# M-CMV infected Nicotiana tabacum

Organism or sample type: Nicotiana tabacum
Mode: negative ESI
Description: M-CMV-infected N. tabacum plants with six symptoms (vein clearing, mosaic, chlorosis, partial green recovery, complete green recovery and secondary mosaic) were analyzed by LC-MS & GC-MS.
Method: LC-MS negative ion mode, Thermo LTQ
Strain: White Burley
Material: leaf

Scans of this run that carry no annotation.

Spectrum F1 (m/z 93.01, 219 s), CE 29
'72.98','1'
'73.91','1'
'92.78','1000'

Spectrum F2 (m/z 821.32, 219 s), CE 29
'517.35','62'
'666.26','45'
'698.36','1000'
'789.34','244'
'790.35','50'
'803.44','66'

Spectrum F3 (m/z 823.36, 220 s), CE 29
'698.36','1000'
'699.35','441'
'700.33','47'
'789.27','67'
'803.40','53'

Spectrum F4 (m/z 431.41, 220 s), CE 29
'124.79','44'
'186.98','830'
'188.04','70'
'261.05','1000'
'262.05','117'

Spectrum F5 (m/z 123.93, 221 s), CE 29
'59.87','82'
'61.77','1000'
'79.23','311'
'79.86','560'
'90.85','49'
'104.88','171'
'123.82','769'

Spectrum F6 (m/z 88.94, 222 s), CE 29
'87.69','106'
'88.69','1000'

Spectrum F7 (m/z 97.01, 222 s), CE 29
'52.68','34'
'96.71','1000'

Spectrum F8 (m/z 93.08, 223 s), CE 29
'91.70','86'
'92.70','1000'

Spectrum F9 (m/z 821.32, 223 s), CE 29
'666.37','44'
'698.29','1000'
'699.41','111'
'771.37','57'
'803.39','337'
'804.47','41'

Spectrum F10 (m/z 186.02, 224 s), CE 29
'91.94','203'
'92.90','205'
'123.79','459'
'125.01','324'
'140.89','321'
'146.98','463'
'147.96','511'
'165.87','448'
'166.96','1000'
'167.88','527'

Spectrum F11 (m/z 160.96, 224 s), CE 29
'58.63','134'
'72.86','220'
'88.85','171'
'96.78','158'
'100.83','126'
'112.82','185'
'116.68','1000'
'130.98','460'
'132.80','366'
'160.84','342'

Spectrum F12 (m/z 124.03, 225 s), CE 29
'61.62','1000'
'79.58','759'
'103.75','45'
'104.87','77'
'123.84','622'
